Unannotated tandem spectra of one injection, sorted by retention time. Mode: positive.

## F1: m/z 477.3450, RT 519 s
M/Z	RelativeIntensity
147.1208	0.65
201.0947	0.70
226.9528	0.60
270.9853	0.91
272.9408	0.47
409.2184	0.63
413.2604	0.60
431.2852	0.54
455.6633	0.53
462.3364	0.49
474.3097	0.79
474.3444	0.51
475.3281	1.00
475.4547	0.49

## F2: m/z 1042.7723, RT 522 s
M/Z	RelativeIntensity
158.9661	0.36
226.9552	1.00
227.9496	0.29
294.9394	0.27
299.1906	0.29
366.8882	0.27
430.9144	0.36
566.4192	0.26
615.1417	0.28
770.8431	0.25
870.9567	0.26
906.8138	0.31
908.8394	0.26
974.8004	0.27

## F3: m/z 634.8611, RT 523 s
M/Z	RelativeIntensity
209.0688	0.31
226.9541	0.95
245.8913	0.29
275.1693	0.30
327.2882	0.34
357.0913	0.40
362.9202	1.00
430.9216	0.60
431.9100	0.58
498.9011	0.30
499.9055	0.28
564.4394	0.28
565.1394	0.30
633.1462	0.28

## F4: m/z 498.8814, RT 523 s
M/Z	RelativeIntensity
90.9813	0.14
154.1082	0.13
173.0514	0.12
184.8793	0.12
212.0259	0.14
217.1542	0.17
226.8505	0.16
226.9513	1.00
360.3217	0.14
362.9237	0.36
430.9209	0.14
481.3961	0.13
496.3442	0.14
497.3112	0.13

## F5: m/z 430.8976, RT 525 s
M/Z	RelativeIntensity
158.9614	0.12
226.9514	1.00
228.0214	0.07
230.8824	0.16
294.9370	0.14
301.2217	0.11
312.3128	0.14
319.1522	0.08
339.8836	0.15
362.9205	0.22
383.0540	0.15
428.2979	0.13
429.3178	0.10
429.3819	0.12

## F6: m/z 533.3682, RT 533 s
M/Z	RelativeIntensity
226.9535	0.67
285.1052	0.57
348.6921	0.72
430.9190	0.71
463.1940	0.60
475.3519	0.62
484.2452	1.00
496.3065	0.76
502.3371	0.67
529.3846	0.59
530.3467	0.72
530.7593	0.83
531.3548	0.74
531.4473	0.65

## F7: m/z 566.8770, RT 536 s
M/Z	RelativeIntensity
119.0891	0.18
122.1052	0.17
158.9690	0.20
163.0195	0.19
226.9510	0.18
294.9429	0.30
295.9355	0.17
362.9229	0.46
363.9399	0.13
381.2022	0.12
430.9151	1.00
501.2567	0.13
563.5045	0.12
565.3749	0.14

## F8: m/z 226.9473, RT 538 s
M/Z	RelativeIntensity
143.9567	0.32
158.9633	1.00
159.1426	0.26
225.1043	0.31

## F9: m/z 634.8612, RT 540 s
M/Z	RelativeIntensity
158.9670	0.24
226.9474	0.98
287.1077	0.29
291.1586	0.26
294.9450	0.29
362.9252	0.39
363.9305	0.30
379.1963	0.26
430.8229	0.32
430.9095	1.00
498.9038	0.90
614.4162	0.26
614.5938	0.29
634.8673	0.36

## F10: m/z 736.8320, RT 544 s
M/Z	RelativeIntensity
144.9589	0.37
158.9673	0.38
174.9423	0.36
226.9545	1.00
362.9262	0.64
363.9400	0.37
430.9053	0.52
467.4267	0.42
566.8734	0.63
702.8661	0.36
711.4807	0.39
718.7188	0.42
734.5407	0.44
734.5883	0.42

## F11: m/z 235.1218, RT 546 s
M/Z	RelativeIntensity
77.4321	0.62
141.7896	1.00
187.8799	0.64
200.4608	0.94
220.8989	0.56

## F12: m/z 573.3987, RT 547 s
M/Z	RelativeIntensity
158.9620	0.45
226.9491	0.64
235.1304	0.47
242.9335	0.45
260.0312	0.55
291.1185	0.43
292.1279	0.42
316.1755	0.49
317.1668	1.00
324.2473	0.52
437.1800	0.42
446.9003	0.46
471.7098	0.44
571.5046	0.42

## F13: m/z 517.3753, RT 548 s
M/Z	RelativeIntensity
139.0231	0.36
186.1161	0.38
212.1369	0.30
226.9482	0.58
233.1179	1.00
233.2752	0.31
234.1144	0.36
242.9278	0.44
276.1996	0.35
381.2224	0.32
420.8925	0.32
515.3426	0.33
515.3889	0.31
515.7899	0.51

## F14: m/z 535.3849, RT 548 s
M/Z	RelativeIntensity
199.0934	0.58
263.1242	0.54
329.2511	0.47
362.9319	1.00
407.1444	0.54
430.9184	0.47
491.1497	0.50
498.8855	0.50
499.8996	0.51
532.2822	0.49
532.3419	0.77
533.3527	0.85
533.4170	0.69
533.8256	0.67

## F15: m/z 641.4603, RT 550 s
M/Z	RelativeIntensity
187.0920	0.26
226.9552	0.31
283.2495	0.26
288.2049	0.33
367.3497	0.26
400.7680	0.30
451.3620	0.27
574.1665	0.41
625.5715	0.26
631.1342	0.28
637.4851	0.28
638.3817	0.46
639.6108	0.45
641.4698	1.00

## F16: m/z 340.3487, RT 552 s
M/Z	RelativeIntensity
151.9075	0.23
200.1981	0.40
242.8582	0.51
270.9812	0.38
285.8845	0.46
292.0622	0.13
296.9600	0.26
305.3179	0.57
321.3139	0.51
331.2794	0.29
331.8810	0.28
338.1031	0.51
338.3506	1.00

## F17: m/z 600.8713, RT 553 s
M/Z	RelativeIntensity
226.9477	1.00
263.1688	0.40
294.9434	0.31
396.8285	0.25
430.9100	0.57
434.0007	0.31
463.9467	0.28
532.4830	0.26
566.8802	0.40
597.4598	0.30
597.5133	0.36
598.3918	0.34
598.4649	0.33
598.9006	0.27

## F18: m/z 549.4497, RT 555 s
M/Z	RelativeIntensity
128.9549	0.47
198.1592	0.53
276.0605	0.52
277.2158	0.61
278.2074	0.55
295.3063	0.51
321.9998	0.47
352.9000	0.54
481.2839	0.43
545.8811	0.47
546.3228	0.47
546.4295	1.00
546.8744	0.75
547.3640	0.62

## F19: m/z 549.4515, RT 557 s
M/Z	RelativeIntensity
140.9609	0.81
190.0928	0.65
216.2113	0.70
277.2155	0.59
278.9380	0.89
295.2430	0.71
295.2719	0.70
299.3212	1.00
415.3205	0.73
422.8908	0.70
465.2340	0.60
528.9575	0.81
546.4399	0.79
547.3759	1.00

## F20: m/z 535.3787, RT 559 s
M/Z	RelativeIntensity
226.9477	0.50
300.0621	0.28
381.8557	0.24
397.7494	0.14
412.9029	0.30
430.9138	0.34
432.9323	0.36
475.3640	0.32
500.9008	0.27
532.3964	0.44
533.3697	0.44
533.4102	0.31
533.8275	0.36
535.3848	1.00

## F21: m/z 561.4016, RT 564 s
M/Z	RelativeIntensity
226.9467	0.63
319.3299	0.79
329.3297	0.93
338.1063	0.63
345.2321	0.71
358.8201	0.84
359.2085	0.80
422.8741	0.61
423.8982	0.66
468.7517	0.79
558.3919	0.89
559.3621	0.64
559.3972	1.00
559.5057	0.68

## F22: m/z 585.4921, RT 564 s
M/Z	RelativeIntensity
134.0347	0.82
151.1529	0.41
226.9420	0.49
230.0394	0.52
320.8575	0.41
359.0086	0.44
362.9298	0.42
379.9092	0.52
411.3629	0.44
447.9090	0.48
493.1265	0.51
559.3497	0.68
583.3680	1.00
583.5508	0.54

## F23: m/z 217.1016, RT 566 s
M/Z	RelativeIntensity
215.1300	0.28
217.1012	1.00

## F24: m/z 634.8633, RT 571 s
M/Z	RelativeIntensity
158.9637	0.29
226.9500	0.76
228.0660	0.15
295.0897	0.13
359.1436	0.14
362.9270	1.00
382.0643	0.13
401.4479	0.15
430.9146	0.53
431.1436	0.14
441.3069	0.13
498.8984	0.31
624.8275	0.14
632.3322	0.15

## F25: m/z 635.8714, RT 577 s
M/Z	RelativeIntensity
87.0126	0.09
226.9502	0.53
226.9829	0.10
228.9572	0.09
294.9395	0.28
362.9257	1.00
430.9163	0.73
431.9209	0.13
432.9237	0.09
498.8931	0.21
499.0358	0.10
614.0508	0.13
633.4235	0.12
633.5381	0.15

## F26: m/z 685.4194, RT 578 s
M/Z	RelativeIntensity
120.1403	0.65
226.9503	0.65
233.1164	0.77
297.2823	0.75
305.9474	0.73
320.8680	0.87
403.2290	1.00
577.9387	0.85
616.8395	0.63
618.4272	0.60
619.4077	0.62
633.1392	0.60
658.5999	0.62
683.4189	0.60

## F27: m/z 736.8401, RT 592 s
M/Z	RelativeIntensity
158.9671	0.45
204.0038	0.18
226.9541	1.00
266.8561	0.19
329.2145	0.17
362.9235	0.26
364.9311	0.22
430.9156	0.65
498.9066	0.34
566.8777	0.32
634.8481	0.21
654.4092	0.18
697.3285	0.17
703.8688	0.15

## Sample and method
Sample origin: Homo sapiens
Instrument: maXis
Preparation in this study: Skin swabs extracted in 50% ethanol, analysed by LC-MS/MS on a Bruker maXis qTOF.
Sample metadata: time: day 1; material: facial skin swab
Title: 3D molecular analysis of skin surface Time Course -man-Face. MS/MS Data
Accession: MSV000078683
